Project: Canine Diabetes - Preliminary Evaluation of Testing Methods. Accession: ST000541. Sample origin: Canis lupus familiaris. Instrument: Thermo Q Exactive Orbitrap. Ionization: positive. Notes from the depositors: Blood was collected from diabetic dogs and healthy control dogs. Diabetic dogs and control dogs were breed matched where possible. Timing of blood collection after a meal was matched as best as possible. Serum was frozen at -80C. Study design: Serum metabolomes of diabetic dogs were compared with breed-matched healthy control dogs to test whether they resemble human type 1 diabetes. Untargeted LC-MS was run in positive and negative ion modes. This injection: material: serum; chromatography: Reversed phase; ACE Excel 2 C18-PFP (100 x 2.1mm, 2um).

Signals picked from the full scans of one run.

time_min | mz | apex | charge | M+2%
9.44 | 79.0178 | 2.6e5 | - | -
9.44 | 77.9985 | 1.7e5 | - | -
9.45 | 216.1589 | 4.2e5 | 1 | -
9.45 | 198.1484 | 2.7e5 | - | -
9.45 | 82.5371 | 3.7e5 | - | -
9.45 | 384.2944 | 1.7e5 | 1 | -
9.46 | 345.2262 | 4.2e5 | 1 | -
9.46 | 95.0437 | 2.6e5 | - | -
9.47 | 102.0066 | 2.9e5 | - | -
9.47 | 212.6034 | 1.9e5 | - | -
9.47 | 90.5067 | 3.4e5 | - | -
9.47 | 73.5316 | 1.5e5 | - | -
9.47 | 239.1247 | 2.7e5 | 1 | -
9.47 | 79.0178 | 2.6e5 | - | -
9.49 | 90.5067 | 2.6e5 | - | -
9.49 | 82.0221 | 6.6e5 | - | -
9.49 | 103.0313 | 4.8e5 | - | -
9.49 | 83.5168 | 2.4e5 | - | -
9.50 | 327.2156 | 2.6e5 | 1 | -
9.52 | 102.0071 | 3.1e5 | - | -
9.52 | 208.0388 | 5.9e5 | - | -
9.53 | 77.9985 | 1.5e5 | - | -
9.53 | 82.5371 | 3.6e5 | - | -
9.53 | 79.0178 | 2.6e5 | - | -
9.53 | 83.5168 | 2.4e5 | - | -
9.54 | 218.2109 | 3.5e5 | 1 | -
9.54 | 82.0221 | 6.5e5 | - | -
9.54 | 84.0637 | 2.9e5 | - | -
9.54 | 194.0807 | 2.4e5 | - | -
9.55 | 90.5067 | 3.0e5 | - | -
9.56 | 88.0756 | 2.6e5 | - | -
9.57 | 83.5168 | 2.5e5 | - | -
9.58 | 95.0438 | 2.8e5 | - | -
9.58 | 77.9985 | 1.6e5 | - | -
9.58 | 200.0701 | 2.3e5 | 1 | -
9.59 | 82.0221 | 6.5e5 | - | -
9.60 | 90.5067 | 3.1e5 | - | -
9.61 | 79.0178 | 2.9e5 | - | -
9.62 | 330.2265 | 2.5e5 | 1 | -
9.63 | 345.2263 | 2.1e5 | 1 | -
9.63 | 79.0178 | 2.6e5 | - | -
9.65 | 465.3203 | 1.9e5 | 1 | -
9.66 | 82.5371 | 3.7e5 | - | -
9.66 | 286.2006 | 1.8e5 | 1 | -
9.67 | 90.5067 | 3.2e5 | - | -
9.67 | 82.5371 | 3.3e5 | - | -
9.67 | 102.0609 | 3.2e5 | - | -
9.67 | 79.0178 | 2.6e5 | - | -
9.67 | 83.5168 | 2.3e5 | - | -
9.67 | 94.5456 | 2.3e5 | - | -
9.68 | 95.0438 | 2.6e5 | - | -
9.69 | 147.0620 | 3.4e5 | - | -
9.69 | 295.1510 | 3.4e5 | 1 | -
9.69 | 255.1563 | 2.3e5 | - | -
9.69 | 233.1742 | 3.2e5 | 1 | -
9.69 | 193.9732 | 1.7e5 | - | -
9.71 | 109.0416 | 2.5e5 | - | -
9.71 | 82.0221 | 6.1e5 | - | -
9.71 | 95.0438 | 3.0e5 | - | -
9.71 | 90.5068 | 3.4e5 | - | -
9.72 | 106.0287 | 1.8e5 | - | -
9.72 | 73.5316 | 1.6e5 | - | -
9.72 | 82.5371 | 3.4e5 | - | -
9.72 | 146.0597 | 2.5e5 | - | -
9.72 | 77.9985 | 1.6e5 | - | -
9.72 | 91.5044 | 1.6e5 | - | -
9.74 | 79.0178 | 2.3e5 | - | -
9.74 | 141.1271 | 1.7e5 | - | -
9.75 | 135.0802 | 3.1e5 | 1 | -
9.75 | 82.5371 | 3.1e5 | - | -
9.76 | 149.0594 | 2.4e5 | - | -
9.76 | 233.0778 | 1.3e6 | 1 | -
9.76 | 211.0960 | 2.0e5 | - | -
9.77 | 90.5067 | 3.4e5 | - | -
9.77 | 79.0178 | 2.7e5 | - | -
9.77 | 82.5371 | 3.4e5 | - | -
9.80 | 90.5067 | 3.4e5 | - | -
9.80 | 82.5371 | 3.5e5 | - | -
9.80 | 286.2006 | 2.6e5 | 1 | -
9.80 | 295.1508 | 1.7e5 | 1 | -
9.83 | 83.5168 | 2.6e5 | - | -
9.84 | 82.0221 | 5.7e5 | - | -
9.85 | 162.0672 | 4.8e5 | 2 | -
9.85 | 203.1273 | 1.7e5 | - | -
9.85 | 130.0650 | 2.3e5 | - | -
9.86 | 70.0125 | 9.1e5 | - | -
9.86 | 83.5168 | 2.5e5 | - | -
9.87 | 171.1375 | 1.6e5 | 1 | -
9.87 | 82.0220 | 5.9e5 | - | -
9.87 | 327.2155 | 2.5e5 | 1 | -
9.88 | 363.2155 | 6.6e5 | 1 | -
9.88 | 82.0220 | 6.3e5 | - | -
9.88 | 102.0064 | 3.1e5 | - | -
9.89 | 90.5068 | 4.0e5 | - | -
9.90 | 83.5168 | 2.5e5 | - | -
9.90 | 231.0758 | 1.6e5 | - | -
9.90 | 185.0804 | 2.0e5 | 1 | -
9.91 | 442.3365 | 2.1e5 | 1 | -
9.92 | 95.0438 | 2.6e5 | - | -
9.92 | 227.1273 | 1.8e5 | - | -
9.93 | 102.0065 | 3.0e5 | - | -
9.93 | 327.2155 | 2.6e5 | 1 | -
9.93 | 83.5168 | 2.2e5 | - | -
9.93 | 82.5371 | 3.2e5 | - | -
9.93 | 223.1686 | 3.9e5 | 1 | -
9.94 | 91.5045 | 2.0e5 | - | -
9.94 | 92.5223 | 3.6e5 | - | -
9.94 | 79.0178 | 2.1e5 | - | -
9.95 | 95.0438 | 2.9e5 | - | -
9.95 | 73.5316 | 1.6e5 | - | -
9.95 | 91.5044 | 1.6e5 | - | -
9.96 | 90.5067 | 3.6e5 | - | -
9.96 | 83.5168 | 2.2e5 | - | -
9.97 | 82.0221 | 6.0e5 | - | -
9.97 | 90.5067 | 3.9e5 | - | -
9.97 | 222.1458 | 3.7e5 | - | -
9.97 | 82.5371 | 3.1e5 | - | -
9.99 | 200.1640 | 4.9e5 | 1 | -
10.00 | 172.0572 | 9.6e5 | - | -
10.00 | 223.0491 | 3.1e5 | 2 | -
10.00 | 346.0699 | 2.9e5 | - | -
10.00 | 113.0354 | 2.2e5 | - | -
10.00 | 361.1058 | 2.0e5 | 1 | -
10.00 | 413.6379 | 1.8e5 | 2 | -
10.00 | 277.0264 | 1.7e5 | - | -
10.00 | 194.5540 | 1.6e5 | - | -
10.00 | 140.0358 | 1.6e5 | - | -
10.00 | 132.5122 | 1.5e5 | - | -
10.00 | 123.0439 | 1.2e6 | 1 | -
10.00 | 119.0490 | 5.1e5 | 1 | -
10.00 | 273.0749 | 4.7e5 | 2 | -
10.00 | 304.1145 | 4.0e5 | 1 | -
10.00 | 79.0178 | 2.7e5 | - | -
10.00 | 107.0485 | 2.6e5 | - | -
10.00 | 152.5604 | 1.8e5 | - | -
10.00 | 160.5302 | 1.5e5 | - | -
10.00 | 131.0308 | 1.5e5 | - | -
10.00 | 147.0437 | 5.0e5 | - | -
10.00 | 164.0684 | 2.3e5 | 2 | -
10.00 | 326.0963 | 2.1e5 | - | -
10.00 | 607.2220 | 2.1e5 | 1 | -
10.00 | 160.5493 | 1.8e5 | - | -
10.01 | 516.2981 | 7.6e5 | 1 | 8
10.01 | 533.3245 | 6.7e5 | 1 | 10
10.01 | 175.5354 | 2.9e5 | - | -
10.01 | 480.2768 | 2.8e5 | 1 | -
10.01 | 601.2057 | 2.7e5 | 1 | -
10.01 | 366.0848 | 2.6e5 | 1 | -
10.01 | 305.0433 | 2.5e5 | - | -
10.01 | 377.0781 | 2.3e5 | - | -
10.01 | 224.1276 | 2.2e5 | - | -
10.01 | 538.2797 | 2.1e5 | 1 | -
10.01 | 441.6696 | 1.7e5 | 2 | -
10.01 | 194.0519 | 8.0e5 | - | -
10.01 | 230.1745 | 5.7e5 | 1 | -
10.01 | 498.2875 | 5.7e5 | 1 | 11
10.01 | 159.5301 | 4.6e5 | - | -
10.01 | 252.1564 | 3.6e5 | - | -
10.01 | 201.5700 | 3.5e5 | - | -
10.01 | 212.1639 | 3.0e5 | 1 | -
10.01 | 402.1326 | 2.4e5 | - | -
10.01 | 172.5589 | 1.5e5 | - | -
10.01 | 554.2443 | 1.8e5 | 1 | -
10.02 | 377.1850 | 1.9e5 | 1 | -
10.03 | 169.1219 | 1.9e5 | - | -
10.03 | 73.5316 | 1.6e5 | - | -
10.03 | 82.0220 | 6.0e5 | - | -
10.03 | 102.0065 | 3.2e5 | - | -
10.03 | 221.0916 | 2.8e5 | - | -
10.03 | 83.5168 | 2.1e5 | - | -
10.03 | 265.0811 | 7.7e5 | 1 | -
10.03 | 216.1953 | 2.2e5 | - | -
10.03 | 91.5044 | 1.7e5 | - | -
10.04 | 90.5067 | 4.1e5 | - | -
10.04 | 151.1114 | 1.6e5 | - | -
10.05 | 79.0178 | 2.3e5 | - | -
10.05 | 82.0221 | 6.1e5 | - | -
10.05 | 223.1686 | 2.6e5 | 1 | -
10.05 | 263.1610 | 2.2e5 | - | -
10.05 | 349.2574 | 1.9e5 | 1 | -
10.06 | 104.5318 | 1.8e5 | - | -
10.07 | 82.0220 | 5.9e5 | - | -
10.07 | 237.1091 | 2.1e5 | - | -
10.07 | 308.1845 | 1.7e5 | 1 | -
10.08 | 92.5223 | 3.9e5 | - | -
10.10 | 82.0221 | 6.2e5 | - | -
10.11 | 79.0178 | 2.2e5 | - | -
10.12 | 79.0178 | 2.4e5 | - | -
10.12 | 99.0138 | 2.3e5 | - | -
10.12 | 73.5316 | 1.6e5 | - | -
10.12 | 83.5168 | 2.3e5 | - | -
10.12 | 91.5044 | 1.8e5 | - | -
10.12 | 89.5066 | 1.3e6 | - | -
10.13 | 95.0438 | 2.6e5 | - | -
10.13 | 186.0184 | 1.6e5 | - | -
10.13 | 82.5371 | 3.4e5 | - | -
10.15 | 83.5168 | 2.4e5 | - | -
10.15 | 99.0138 | 2.2e5 | - | -
10.16 | 95.0438 | 2.6e5 | - | -
10.16 | 213.1457 | 6.4e5 | 1 | -
